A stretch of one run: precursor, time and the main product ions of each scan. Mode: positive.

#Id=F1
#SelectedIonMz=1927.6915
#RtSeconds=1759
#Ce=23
180.331 / 88.64
185.111 / 87.16
316.732 / 81.18
348.209 / 97.41
488.876 / 100.00
581.934 / 88.37

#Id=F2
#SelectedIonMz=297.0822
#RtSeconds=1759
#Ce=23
71.925 / 86.80
71.969 / 93.07
78.934 / 89.47
79.935 / 100.00
135.830 / 94.99
138.866 / 99.00

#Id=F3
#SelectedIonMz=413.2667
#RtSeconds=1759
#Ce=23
76.969 / 13.13
178.853 / 12.83
215.202 / 12.92
369.249 / 16.65
413.267 / 100.00

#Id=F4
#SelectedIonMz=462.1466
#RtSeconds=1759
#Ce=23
53.933 / 98.97
58.986 / 100.00
102.033 / 90.72
154.188 / 99.85

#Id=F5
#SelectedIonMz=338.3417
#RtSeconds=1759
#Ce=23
53.064 / 24.48
61.982 / 22.96
69.099 / 25.10
72.944 / 23.78
88.978 / 28.05
185.080 / 28.34
197.833 / 28.32
238.086 / 24.01
338.342 / 100.00

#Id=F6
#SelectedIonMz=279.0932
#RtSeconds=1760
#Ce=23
74.895 / 13.94
129.070 / 14.09
207.756 / 15.25
279.093 / 100.00

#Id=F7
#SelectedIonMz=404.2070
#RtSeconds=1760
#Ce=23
50.015 / 82.47
53.014 / 96.48
117.854 / 90.04
145.139 / 84.03
243.800 / 92.48
254.769 / 91.06
337.349 / 100.00

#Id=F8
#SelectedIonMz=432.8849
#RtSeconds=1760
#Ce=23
54.031 / 90.92
64.028 / 95.75
109.892 / 96.97
197.865 / 95.61
232.914 / 89.75
326.378 / 100.00

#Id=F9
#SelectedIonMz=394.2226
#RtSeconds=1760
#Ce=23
54.910 / 81.28
66.013 / 77.34
87.020 / 71.08
88.978 / 81.57
173.836 / 100.00
227.988 / 76.74
293.224 / 77.10
313.214 / 79.90

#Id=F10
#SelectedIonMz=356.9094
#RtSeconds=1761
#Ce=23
70.066 / 97.85
132.871 / 97.58
134.126 / 87.66
162.969 / 92.19
239.848 / 100.00
258.999 / 79.98
287.006 / 95.15

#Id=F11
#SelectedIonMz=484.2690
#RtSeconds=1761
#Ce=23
82.079 / 63.87
103.953 / 60.69
129.077 / 66.11
166.845 / 61.91
202.066 / 100.00
275.828 / 56.20
484.276 / 90.67

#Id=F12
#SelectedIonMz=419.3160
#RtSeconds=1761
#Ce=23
58.082 / 69.43
117.055 / 73.10
131.135 / 72.07
176.843 / 78.17
282.905 / 65.43
350.893 / 100.00

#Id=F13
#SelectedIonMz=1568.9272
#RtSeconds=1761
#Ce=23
233.662 / 80.76
696.029 / 79.05
697.799 / 91.21
781.788 / 100.00

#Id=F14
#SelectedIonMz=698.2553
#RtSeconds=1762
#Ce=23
92.052 / 26.95
146.115 / 29.71
175.859 / 29.13
221.085 / 100.00
239.095 / 83.30
295.103 / 99.41
344.217 / 31.67
369.122 / 81.49

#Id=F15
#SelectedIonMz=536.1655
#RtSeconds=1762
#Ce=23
69.909 / 21.11
127.982 / 23.93
161.042 / 22.40
171.132 / 21.37
281.052 / 33.15
299.062 / 100.00
359.025 / 22.39
415.040 / 42.46
503.107 / 29.08

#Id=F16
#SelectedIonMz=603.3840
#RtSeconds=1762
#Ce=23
84.269 / 90.62
128.719 / 96.92
237.458 / 98.34
271.281 / 83.74
277.277 / 85.69
377.543 / 100.00

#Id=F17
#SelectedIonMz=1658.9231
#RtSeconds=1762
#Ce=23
182.104 / 69.04
225.007 / 74.17
421.433 / 73.97
611.682 / 81.79
671.744 / 100.00
1064.271 / 88.92
1115.411 / 88.53
1501.128 / 87.94

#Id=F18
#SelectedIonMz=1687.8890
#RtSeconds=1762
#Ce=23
205.230 / 81.25
223.551 / 81.88
312.348 / 80.81
367.986 / 87.50
540.105 / 91.60
606.250 / 100.00
1034.743 / 86.87
1393.484 / 97.07

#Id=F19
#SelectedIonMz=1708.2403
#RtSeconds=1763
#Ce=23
357.364 / 100.00
478.212 / 95.17

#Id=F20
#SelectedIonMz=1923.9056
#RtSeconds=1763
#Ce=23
172.536 / 92.09
175.386 / 77.93
188.137 / 92.19
233.868 / 100.00
291.489 / 80.52
330.321 / 89.21
358.136 / 93.99

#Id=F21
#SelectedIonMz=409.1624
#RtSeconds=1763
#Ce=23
60.060 / 24.51
76.017 / 22.08
162.041 / 19.60
233.012 / 27.03
339.291 / 21.02
342.653 / 22.89
401.172 / 24.18
409.163 / 100.00

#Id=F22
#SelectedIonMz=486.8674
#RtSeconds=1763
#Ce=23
53.055 / 100.00
80.012 / 99.41
85.036 / 87.55
376.026 / 91.65

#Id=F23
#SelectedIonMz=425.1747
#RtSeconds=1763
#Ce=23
72.087 / 37.79
79.007 / 32.62
268.783 / 37.65
304.984 / 32.71
425.173 / 100.00

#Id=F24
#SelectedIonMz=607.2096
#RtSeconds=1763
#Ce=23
78.090 / 81.79
87.121 / 94.09
127.890 / 93.07
216.891 / 94.38
340.699 / 95.02
461.403 / 98.54
481.037 / 99.61
589.593 / 100.00

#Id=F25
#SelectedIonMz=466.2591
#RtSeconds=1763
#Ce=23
53.956 / 90.92
314.990 / 94.48
336.309 / 100.00
376.199 / 93.85
432.297 / 94.87

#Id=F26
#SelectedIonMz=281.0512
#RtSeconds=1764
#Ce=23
65.081 / 36.16
79.024 / 34.52
281.052 / 100.00

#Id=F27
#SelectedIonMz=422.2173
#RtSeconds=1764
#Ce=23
55.946 / 76.56
56.736 / 86.33
62.679 / 70.26
68.239 / 76.61
73.836 / 79.83
82.277 / 81.40
90.325 / 82.52
105.796 / 86.47
110.565 / 87.21
204.915 / 100.00
210.686 / 82.52
218.898 / 77.44
224.360 / 80.62
390.574 / 85.01

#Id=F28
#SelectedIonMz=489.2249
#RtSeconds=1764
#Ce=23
133.960 / 93.07
147.946 / 87.35
184.093 / 99.12
366.316 / 100.00
382.013 / 94.43
401.985 / 88.92

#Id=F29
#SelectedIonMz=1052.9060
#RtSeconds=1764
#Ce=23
132.331 / 95.17
177.516 / 91.26
187.297 / 79.00
221.656 / 92.04
284.380 / 83.35
355.616 / 100.00
423.753 / 87.11
571.575 / 88.72

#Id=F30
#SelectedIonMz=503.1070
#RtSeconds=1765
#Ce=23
59.983 / 19.15
99.912 / 18.74
139.030 / 17.15
149.045 / 39.31
167.055 / 25.15
229.984 / 17.21
261.192 / 23.93
277.111 / 20.90
281.052 / 27.22
299.061 / 100.00
359.028 / 26.03
402.421 / 22.61
415.036 / 56.30

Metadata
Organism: Homo sapiens
Acquired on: Thermo Orbitrap Exploris 240
Sample: strain: HFF-hTERT fibroblasts; material: cultured fibroblast cells; treatment: mock infection; time: 24 hours post infection; sample source: Primary human fibroblast cells (HFF)
Dataset: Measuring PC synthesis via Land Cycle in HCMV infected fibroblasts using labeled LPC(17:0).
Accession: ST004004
